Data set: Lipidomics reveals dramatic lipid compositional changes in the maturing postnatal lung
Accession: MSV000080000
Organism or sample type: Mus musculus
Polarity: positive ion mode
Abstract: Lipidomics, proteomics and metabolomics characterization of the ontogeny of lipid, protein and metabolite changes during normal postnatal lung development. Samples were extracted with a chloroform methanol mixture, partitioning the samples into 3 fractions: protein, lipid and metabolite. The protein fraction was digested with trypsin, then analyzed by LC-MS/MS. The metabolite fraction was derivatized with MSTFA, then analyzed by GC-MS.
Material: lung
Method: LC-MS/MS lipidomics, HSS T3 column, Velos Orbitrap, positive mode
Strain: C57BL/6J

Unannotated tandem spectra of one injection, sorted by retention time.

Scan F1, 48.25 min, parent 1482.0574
mz,intensity
818.8169,32
804.6052,66
778.5828,26
754.6777,87
752.5958,41
751.6473,33
742.6063,33
728.4869,100
704.6036,41
678.6940,75

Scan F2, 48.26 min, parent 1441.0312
mz,intensity
967.7853,53
904.9797,41
903.9622,54
893.6501,43
734.7531,54
722.6024,68
721.5185,63
720.6122,100
719.5343,36
692.6862,34

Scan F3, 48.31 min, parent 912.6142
mz,intensity
894.6364,12
854.5830,21
730.5665,4
727.5687,100
653.6516,11
652.6218,47
651.6334,17
650.4979,22
283.8757,5
282.9180,6

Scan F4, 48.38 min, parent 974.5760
mz,intensity
956.8168,51
916.6711,27
915.8231,22
888.2285,30
780.4674,30
748.6177,27
730.4810,15
627.5277,100
482.1947,14
341.3658,22

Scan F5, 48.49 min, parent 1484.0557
mz,intensity
1425.0874,12
913.6915,7
794.5997,13
780.5532,84
768.6877,14
754.5760,100
744.5786,13
730.5807,97
718.6073,8
704.5635,77

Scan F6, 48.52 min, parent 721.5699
mz,intensity
186.0764,11
185.0757,26
184.0722,100

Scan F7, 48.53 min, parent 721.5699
mz,intensity
703.6161,29
186.0154,15
185.0012,32
184.0348,100

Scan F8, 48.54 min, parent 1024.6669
mz,intensity
1006.7843,100
1006.1658,6
862.7544,12
844.6833,26
700.6776,8
682.6591,10
627.2166,4
538.5938,6
520.5807,42

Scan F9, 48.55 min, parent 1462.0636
mz,intensity
1402.9360,7
914.6650,6
746.5885,10
745.6129,13
744.6527,9
732.5608,60
731.5579,100
730.5630,62

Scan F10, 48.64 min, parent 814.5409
mz,intensity
630.1888,5
629.5504,100
628.5878,19
627.6043,13
183.9919,17

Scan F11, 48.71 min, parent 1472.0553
mz,intensity
1412.9808,6
963.7167,5
794.5767,14
780.5403,100
706.5795,10
692.5187,76

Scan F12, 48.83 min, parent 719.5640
mz,intensity
702.6058,24
185.0107,21
184.0323,100

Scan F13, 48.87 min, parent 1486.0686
mz,intensity
781.5889,8
780.5530,7
770.5386,14
756.5604,100
755.5952,7
744.5853,15
731.5913,8
730.5555,89
706.5510,7
705.5123,8

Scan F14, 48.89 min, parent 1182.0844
mz,intensity
1165.1138,100
1161.4050,16
1154.9767,16
1053.9011,12
700.9054,11
672.9734,15
619.4484,13
547.7009,13
527.2743,21
439.3456,13

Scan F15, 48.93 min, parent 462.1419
mz,intensity
430.0863,16
360.0259,100
359.0254,33
344.3673,6
342.0154,44
341.0162,13
227.8919,6
225.0424,6
149.0439,27
136.0193,6

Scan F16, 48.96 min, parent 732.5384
mz,intensity
185.9856,13
184.9974,28
184.0451,100

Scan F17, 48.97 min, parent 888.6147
mz,intensity
831.6637,23
704.5055,100
629.6922,16
628.5981,9

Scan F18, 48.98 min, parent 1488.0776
mz,intensity
772.6669,11
771.5717,17
758.5504,75
757.5381,100
756.5265,62
746.5951,12
745.5544,10
732.5424,58
731.5446,87
730.5242,60

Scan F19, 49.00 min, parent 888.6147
mz,intensity
830.6649,23
703.5341,100
628.5348,38

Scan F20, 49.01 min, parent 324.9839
mz,intensity
307.2303,100
297.2145,12
293.2324,49
279.0399,18
268.2945,15
265.1198,46
225.1897,33
208.2397,19
155.1208,13
112.1040,13

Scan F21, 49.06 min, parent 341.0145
mz,intensity
325.9719,52
324.9101,100
285.2179,70
267.2431,46
123.0512,13
111.0747,16
109.1214,18
97.1232,21
95.0737,29
81.0576,14

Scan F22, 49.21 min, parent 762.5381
mz,intensity
621.4808,100
577.5041,86
550.3856,9
183.9925,91

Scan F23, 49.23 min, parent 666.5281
mz,intensity
186.0764,13
185.0756,27
184.0721,100

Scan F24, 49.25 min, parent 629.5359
mz,intensity
344.0658,4
343.2666,53
342.2727,100
341.2843,60
270.1718,7
269.2364,5

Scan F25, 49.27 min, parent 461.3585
mz,intensity
445.1726,68
321.2456,13
307.2519,14
303.1737,86
289.1700,100
155.0959,46
149.0433,6
141.1829,45
113.1086,9
99.1343,23

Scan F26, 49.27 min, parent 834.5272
mz,intensity
791.4524,5
747.5189,42
736.6383,12
667.6382,4
649.5351,100
627.5970,18
207.9458,17
183.9883,42

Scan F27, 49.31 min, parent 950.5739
mz,intensity
932.7133,83
914.8761,22
890.5784,64
860.9661,20
756.6422,26
744.5612,26
652.6859,100
651.6714,47
645.5416,29
629.5980,21

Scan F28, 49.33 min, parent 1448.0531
mz,intensity
1388.9753,9
913.6832,6
901.6832,6
770.5753,5
756.5167,44
744.6094,14
732.6539,12
730.5323,100
718.5419,98
692.6025,33

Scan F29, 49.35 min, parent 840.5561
mz,intensity
655.5988,100
654.6382,18
653.5968,13

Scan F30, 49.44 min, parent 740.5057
mz,intensity
740.5009,6
681.4402,10
599.4908,25
557.4501,16
535.4685,6
312.2601,5
311.2555,4
184.0719,100
146.9806,15
